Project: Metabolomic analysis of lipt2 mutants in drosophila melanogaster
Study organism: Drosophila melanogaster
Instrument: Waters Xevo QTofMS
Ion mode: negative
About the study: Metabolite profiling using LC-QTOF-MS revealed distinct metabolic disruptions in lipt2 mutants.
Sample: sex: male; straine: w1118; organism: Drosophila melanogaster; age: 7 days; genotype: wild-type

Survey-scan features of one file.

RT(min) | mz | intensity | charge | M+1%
0.87 | 168.043 | 1.7e2 | - | -
0.87 | 549.166 | 8.5e1 | - | -
0.87 | 78.960 | 6.2e1 | - | -
0.88 | 725.237 | 9.9e1 | - | -
0.88 | 226.995 | 6.0e1 | - | -
0.88 | 703.188 | 4.0e1 | - | -
0.92 | 116.071 | 8.4e1 | 1 | 7
0.92 | 201.027 | 6.0e1 | - | -
0.92 | 70.947 | 3.3e1 | - | -
1.02 | 152.082 | 3.1e2 | 1 | 9
1.02 | 188.058 | 4.9e1 | - | -
1.03 | 127.002 | 4.3e1 | - | -
1.03 | 110.072 | 3.5e1 | - | -
1.10 | 148.045 | 5.5e1 | - | -
1.13 | 156.990 | 2.8e2 | - | -
1.19 | 142.974 | 6.3e1 | - | -
1.20 | 141.016 | 1.6e2 | - | -
1.29 | 140.013 | 3.3e1 | - | -
1.30 | 127.000 | 3.9e1 | - | -
1.35 | 140.010 | 3.6e1 | - | -
1.38 | 142.974 | 5.9e1 | - | -
1.42 | 127.003 | 3.2e1 | - | -
1.49 | 168.043 | 1.5e2 | - | -
1.49 | 218.032 | 4.1e1 | - | -
1.50 | 242.081 | 1.3e2 | - | -
1.50 | 228.065 | 4.2e1 | - | -
1.52 | 127.000 | 4.1e1 | - | -
1.55 | 140.011 | 1.9e2 | - | -
1.55 | 78.959 | 3.3e1 | - | -
1.57 | 180.066 | 6.2e1 | - | -
1.63 | 217.004 | 8.6e1 | - | -
1.77 | 130.087 | 8.5e1 | - | -
1.78 | 127.002 | 4.7e1 | - | -
1.89 | 331.056 | 9.7e1 | - | -
1.89 | 333.058 | 7.3e1 | - | -
1.90 | 146.045 | 1.2e3 | 1 | 7
1.90 | 102.056 | 5.6e1 | - | -
1.94 | 369.011 | 3.4e1 | - | -
1.96 | 128.035 | 1.6e2 | - | -
1.97 | 331.053 | 7.8e1 | 1 | 18
2.03 | 333.062 | 4.5e1 | - | -
2.14 | 127.001 | 4.9e1 | - | -
2.21 | 217.003 | 6.4e1 | - | -
2.24 | 142.975 | 6.4e1 | - | -
2.33 | 217.000 | 5.4e1 | - | -
2.64 | 195.049 | 7.3e2 | - | -
2.64 | 193.034 | 1.9e2 | - | -
2.66 | 196.056 | 7.7e1 | - | -
2.66 | 399.097 | 5.7e1 | - | -
2.66 | 314.903 | 4.1e1 | - | -
2.67 | 96.969 | 1.9e3 | - | -
2.67 | 194.945 | 1.0e3 | - | -
2.67 | 176.935 | 7.3e2 | - | -
2.67 | 292.923 | 2.9e2 | - | -
2.67 | 78.959 | 2.3e2 | - | -
2.67 | 330.879 | 1.3e2 | - | -
2.67 | 232.902 | 1.2e2 | - | -
2.67 | 134.894 | 1.1e2 | - | -
2.67 | 390.897 | 8.6e1 | - | -
2.67 | 178.971 | 4.1e1 | - | -
2.68 | 132.946 | 1.9e2 | - | -
2.68 | 428.855 | 8.9e1 | - | -
2.68 | 136.891 | 4.6e1 | - | -
2.68 | 526.835 | 3.9e1 | - | -
2.68 | 129.019 | 3.9e1 | - | -
2.68 | 214.894 | 3.6e1 | - | -
2.69 | 134.943 | 7.3e1 | - | -
2.69 | 99.008 | 4.8e1 | - | -
2.69 | 216.930 | 3.4e1 | - | -
2.70 | 226.996 | 3.6e2 | - | -
2.70 | 228.994 | 1.4e2 | 1 | 8
2.70 | 173.008 | 9.2e1 | - | -
2.70 | 170.901 | 5.2e1 | - | -
2.70 | 191.018 | 5.0e1 | - | -
2.71 | 208.985 | 4.3e1 | - | -
2.73 | 217.047 | 4.8e1 | - | -
2.73 | 116.930 | 3.4e1 | - | -
2.75 | 70.947 | 8.9e1 | - | -
2.75 | 200.095 | 4.9e1 | - | -
2.76 | 72.944 | 6.2e1 | - | -
2.77 | 142.982 | 5.3e1 | - | -
2.83 | 183.014 | 4.9e2 | 1 | 8
2.84 | 167.019 | 2.9e2 | - | -
2.90 | 195.047 | 8.6e1 | - | -
2.93 | 259.020 | 7.3e2 | 1 | 9
2.93 | 519.048 | 1.1e2 | - | -
2.93 | 342.985 | 3.2e1 | - | -
2.94 | 357.002 | 4.9e1 | - | -
2.94 | 557.004 | 4.8e1 | - | -
3.04 | 99.008 | 8.8e1 | - | -
3.04 | 142.973 | 6.4e1 | - | -
3.04 | 175.024 | 6.1e1 | - | -
3.04 | 173.007 | 5.0e1 | - | -
3.04 | 112.987 | 4.9e1 | - | -
3.14 | 127.001 | 4.2e1 | - | -
3.15 | 156.990 | 2.2e2 | - | -
3.15 | 141.016 | 1.3e2 | - | -
3.18 | 217.001 | 5.2e1 | - | -
3.21 | 260.027 | 3.2e1 | - | -
3.22 | 259.020 | 2.8e2 | - | -
